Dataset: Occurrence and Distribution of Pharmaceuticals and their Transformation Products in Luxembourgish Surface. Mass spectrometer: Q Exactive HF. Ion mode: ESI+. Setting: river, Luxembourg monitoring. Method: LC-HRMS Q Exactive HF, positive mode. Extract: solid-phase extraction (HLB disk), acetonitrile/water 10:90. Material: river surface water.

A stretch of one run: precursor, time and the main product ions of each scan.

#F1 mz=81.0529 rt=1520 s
      mass      Abund
---------------------
   63.0066       0.29
   64.0145       0.07
   65.9937       0.82
   81.0528       1.00

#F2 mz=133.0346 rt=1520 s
      mass      Abund
---------------------
   56.9425       0.51
   72.9373       0.44
   74.9529       0.15
   86.9529       0.08
   88.9686       0.12
   90.9479       0.83
  102.9479       0.11
  104.9636       1.00
  105.0034       0.06
  105.0702       0.10
  108.9585       0.17
  118.9429       0.16
  118.9792       0.18
  119.0192       0.06
  122.9741       0.45

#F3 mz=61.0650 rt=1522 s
      mass      Abund
---------------------
   61.0109       0.37
   61.0399       0.16
   61.0650       1.00
   61.0843       0.15

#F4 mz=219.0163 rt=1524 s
      mass      Abund
---------------------
  130.9820       0.07
  144.9977       0.28
  159.0133       1.00
  173.0290       0.21
  219.0167       0.13

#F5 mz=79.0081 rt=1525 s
      mass      Abund
---------------------
   61.0108       0.34
   62.0187       0.08
   63.9979       1.00

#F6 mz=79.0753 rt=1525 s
      mass      Abund
---------------------
   61.0108       0.33
   62.0187       0.08
   63.9979       1.00

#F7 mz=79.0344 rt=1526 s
      mass      Abund
---------------------
   61.0108       0.34
   62.0187       0.09
   63.9979       1.00

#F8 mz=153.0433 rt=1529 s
      mass      Abund
---------------------
   56.9651       0.20
   70.9806       0.14
   84.9598       0.22
   88.9528       0.18
   88.9911       0.09
   90.9479       0.06
  104.9483       0.68
  104.9635       0.23
  106.9639       1.00
  111.0234       0.06
  116.9482       0.07
  118.9639       0.18
  120.9795       0.41
  122.9588       0.15
  122.9741       0.10
  124.9736       0.07
  125.0391       0.21
  134.9589       0.10

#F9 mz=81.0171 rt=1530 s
      mass      Abund
---------------------
   63.0066       0.22
   64.0144       0.05
   65.9937       0.60
   81.0172       1.00

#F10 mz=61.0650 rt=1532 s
      mass      Abund
---------------------
   61.0109       0.81
   61.0399       0.32
   61.0650       1.00
   61.0844       0.16

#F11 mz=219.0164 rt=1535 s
      mass      Abund
---------------------
  130.9821       0.07
  141.0007       0.06
  144.9977       0.28
  159.0134       1.00
  173.0291       0.18
  219.0168       0.12

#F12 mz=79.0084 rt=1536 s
      mass      Abund
---------------------
   61.0109       0.34
   62.0187       0.08
   63.9979       1.00

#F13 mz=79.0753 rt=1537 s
      mass      Abund
---------------------
   61.0108       0.34
   62.0187       0.08
   63.9979       1.00

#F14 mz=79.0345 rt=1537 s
      mass      Abund
---------------------
   61.0109       0.33
   62.0187       0.08
   63.9979       1.00

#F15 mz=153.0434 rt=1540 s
      mass      Abund
---------------------
   56.9651       0.13
   70.9806       0.09
   84.9599       0.48
   88.9528       0.21
   90.9478       0.07
  104.9484       0.71
  104.9635       0.25
  106.9641       1.00
  108.9593       0.08
  111.0235       0.12
  116.9483       0.06
  118.9640       0.16
  120.9795       0.39
  122.9589       0.16
  122.9742       0.14
  124.9739       0.07
  125.0391       0.23
  134.9589       0.11

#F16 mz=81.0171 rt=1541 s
      mass      Abund
---------------------
   63.0067       0.22
   64.0145       0.05
   65.9937       0.60
   81.0172       1.00

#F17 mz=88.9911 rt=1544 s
      mass      Abund
---------------------
   56.9425       0.04
   56.9651       0.07
   71.0686       0.05
   72.0445       1.00

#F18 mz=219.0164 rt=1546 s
      mass      Abund
---------------------
   95.0493       0.04
  130.9821       0.07
  141.0007       0.08
  144.9977       0.29
  159.0134       1.00
  173.0291       0.15
  219.0168       0.12

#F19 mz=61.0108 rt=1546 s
      mass      Abund
---------------------
   61.0109       1.00
   61.0399       0.41
   61.0650       0.70
   61.0844       0.21

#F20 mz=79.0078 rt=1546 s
      mass      Abund
---------------------
   61.0108       0.35
   62.0186       0.09
   63.9979       1.00

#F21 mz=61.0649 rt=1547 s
      mass      Abund
---------------------
   61.0109       1.00
   61.0399       0.42
   61.0650       0.78
   61.0844       0.21

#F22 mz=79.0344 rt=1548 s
      mass      Abund
---------------------
   61.0109       0.35
   62.0187       0.08
   63.9979       1.00

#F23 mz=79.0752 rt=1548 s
      mass      Abund
---------------------
   61.0109       0.34
   62.0187       0.08
   63.9979       1.00

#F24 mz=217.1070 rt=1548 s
      mass      Abund
---------------------
   55.0545       0.03
   83.0493       0.04
   83.0856       0.03
   85.0650       0.04
   87.0442       0.03
  101.0599       0.03
  111.0442       0.15
  127.0756       0.03
  129.0548       0.04
  143.0023       0.06
  155.0705       0.66
  157.0180       0.26
  171.0337       0.04
  173.0811       0.14
  188.9248       0.06
  199.0968       0.03
  202.9404       0.04
  217.1056       1.00

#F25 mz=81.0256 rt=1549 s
      mass      Abund
---------------------
   63.0066       0.34
   64.0145       0.08
   65.9937       1.00

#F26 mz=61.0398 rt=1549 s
      mass      Abund
---------------------
   61.0109       1.00
   61.0399       0.40
   61.0650       0.54
   61.0844       0.19

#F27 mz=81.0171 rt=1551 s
      mass      Abund
---------------------
   63.0066       0.21
   64.0145       0.05
   65.9937       0.60
   81.0172       1.00

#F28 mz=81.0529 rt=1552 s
      mass      Abund
---------------------
   63.0066       0.36
   64.0145       0.09
   65.9937       1.00
   81.0528       0.81

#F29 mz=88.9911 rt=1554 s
      mass      Abund
---------------------
   56.9651       0.05
   71.0687       0.04
   72.0446       1.00
   72.9373       0.04

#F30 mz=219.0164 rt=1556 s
      mass      Abund
---------------------
   95.0493       0.06
  130.9820       0.07
  141.0006       0.11
  144.9977       0.27
  159.0134       1.00
  173.0291       0.12
  219.0168       0.12
